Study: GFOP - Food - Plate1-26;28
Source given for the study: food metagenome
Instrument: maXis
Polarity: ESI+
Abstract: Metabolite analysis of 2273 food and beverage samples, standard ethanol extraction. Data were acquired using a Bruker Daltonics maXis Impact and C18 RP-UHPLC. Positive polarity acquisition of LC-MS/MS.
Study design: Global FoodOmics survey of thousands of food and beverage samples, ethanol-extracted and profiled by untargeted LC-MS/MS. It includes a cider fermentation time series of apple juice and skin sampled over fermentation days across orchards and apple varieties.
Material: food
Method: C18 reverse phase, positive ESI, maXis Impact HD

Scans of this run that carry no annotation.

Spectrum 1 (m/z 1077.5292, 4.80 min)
   mass/charge       Relative
-----------------------------
      129.0554              4
      145.0503              4
      147.0455              5
      147.0637              5
      177.0545             24
      178.0577              4
      207.0646            100
      208.0698             12
      225.0768              3
      251.1798             11
      269.1892             31
      270.1913              7
      287.1547              4
      287.2002             24
      288.2042              7
      301.2180              3
      303.0499              4
      323.1098              4
      339.1019              6
      351.1133              9
      369.1194             22
      395.2978              4
      413.3043              7
      429.3020              4
      431.3135              9
      709.4244              4
      799.4301              8
     1077.5312             10

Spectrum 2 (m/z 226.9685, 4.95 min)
   mass/charge       Relative
-----------------------------
       79.0543              4
       99.0273             10
      111.0248              5
      113.0415            100
      114.0488             16
      115.0370             10
      142.9993              4
      144.0036              3
      147.0316              4

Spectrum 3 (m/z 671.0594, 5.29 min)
   mass/charge       Relative
-----------------------------
      111.9954             12
      130.0053              3
      169.0306              3
      185.0063            100
      186.0106              8
      187.0019              9
      203.0177             26
      257.0089             15
      258.0154              5
      346.9538              2
      347.0242             97
      348.0278             21
      349.0214             16
      350.0192              3
      623.0278              3

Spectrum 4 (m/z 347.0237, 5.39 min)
   mass/charge       Relative
-----------------------------
      111.9954             69
      112.9964              4
      152.0250              5
      153.0332             14
      185.0058            100
      186.0093              7
      187.0016              9
      203.0185             20
      257.0082             17

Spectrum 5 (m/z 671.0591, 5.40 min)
   mass/charge       Relative
-----------------------------
      111.9946             10
      112.9993              1
      113.9913              1
      129.0363              1
      130.0080              1
      152.0267              2
      153.0313              2
      169.0284              3
      185.0061             84
      186.0087              6
      187.0036              8
      203.0169             24
      204.0139              1
      205.0139              2
      241.0331              1
      242.0390              1
      257.0092             32
      258.0127              9
      259.0049              4
      275.0209              2
      346.9483              3
      347.0238            100
      348.0262             16
      349.0240             18
      350.0296              1

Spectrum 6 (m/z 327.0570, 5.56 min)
   mass/charge       Relative
-----------------------------
       61.0151              2
       69.0703              3
       96.0556              5
       97.0665              6
       99.0274              6
      101.0426             11
      103.9740              4
      104.9839             13
      109.0996              3
      111.0259              9
      112.0333             12
      113.0414            100
      114.0461              8
      115.0236              3
      115.0357              5
      116.9820              3
      129.0371             18
      130.0440              8
      131.0489              5
      133.0118              6
      136.9529              4
      142.9982             19
      144.0041             13
      144.9926              3
      145.0133              7
      146.0217              8
      152.0641              3
      161.0080             11

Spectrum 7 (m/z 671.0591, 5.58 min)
   mass/charge       Relative
-----------------------------
      111.9954              8
      113.0413              1
      129.0363              2
      130.0033              1
      144.9771              1
      152.0257              2
      153.0347              2
      169.0282              4
      185.0063            100
      186.0102              7
      187.0043              8
      203.0172             25
      204.0194              3
      205.0173              2
      235.0283              1
      242.0437              1
      257.0108             30
      258.0167             10
      259.0060              4
      260.0172              1
      275.0171              3
      325.0393              2
      346.9395              1
      347.0244             96
      347.1468              2
      348.0279             15
      349.0210             14
      623.0408              1

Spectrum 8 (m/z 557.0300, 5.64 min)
   mass/charge       Relative
-----------------------------
      113.0400              7
      169.0296             29
      185.0055             13
      203.0246              8
      257.0285             47
      258.0359             23
      259.0219              5
      290.0053              6
      321.9804             16
      322.9834             12
      368.9921              5
      451.0175             22
      557.0284            100

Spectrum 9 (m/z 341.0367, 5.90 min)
   mass/charge       Relative
-----------------------------
       73.0111              4
       96.0598              5
       97.0640              6
       99.0246             10
      101.0416             13
      104.9808             13
      105.0325              7
      111.0270             15
      112.0347             27
      113.0419            100
      114.0441              7
      115.0194             10
      115.0368              9
      117.0355              6
      128.0283              6
      129.0364             17
      130.0396              6
      130.9976              6
      131.0384              4
      133.0125              3
      142.9979             27
      144.0077             10
      145.0125              6
      149.0178              4
      158.9920              4
      161.0100             12
      203.0574              4

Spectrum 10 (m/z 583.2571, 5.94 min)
   mass/charge       Relative
-----------------------------
      113.0433              3
      251.1178              6
      280.1440              7
      281.1497              2
      304.1194              8
      305.1205              4
      319.1290              5
      320.1300              2
      343.1288              7
      402.1819             16
      403.1835              6
      404.1962              2
      481.2267              2
      496.2248              2
      510.2303              2
      540.2541              2
      555.2598              2
      556.2692              2
      565.2409              4
      566.2366              3
      568.2311             13
      569.2289              4
      583.2568            100

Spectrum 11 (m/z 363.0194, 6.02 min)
   mass/charge       Relative
-----------------------------
      111.9942              8
      113.0419              9
      125.0030              5
      144.0016              4
      153.0318              6
      169.0299            100
      170.0351              3
      171.0266              3
      185.0051             15
      187.0387             14
      201.9717              6
      203.0174              3
      257.0269             24
      258.0341              9
      363.0190             53

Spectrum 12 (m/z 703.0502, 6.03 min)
   mass/charge       Relative
-----------------------------
      169.0295             16
      170.0331              2
      185.0074              1
      187.0389              2
      257.0271              4
      258.0342              6
      363.0191            100
      364.0230             15
      365.0165             15
      365.1313              1
      366.0150              2
      381.0279              2
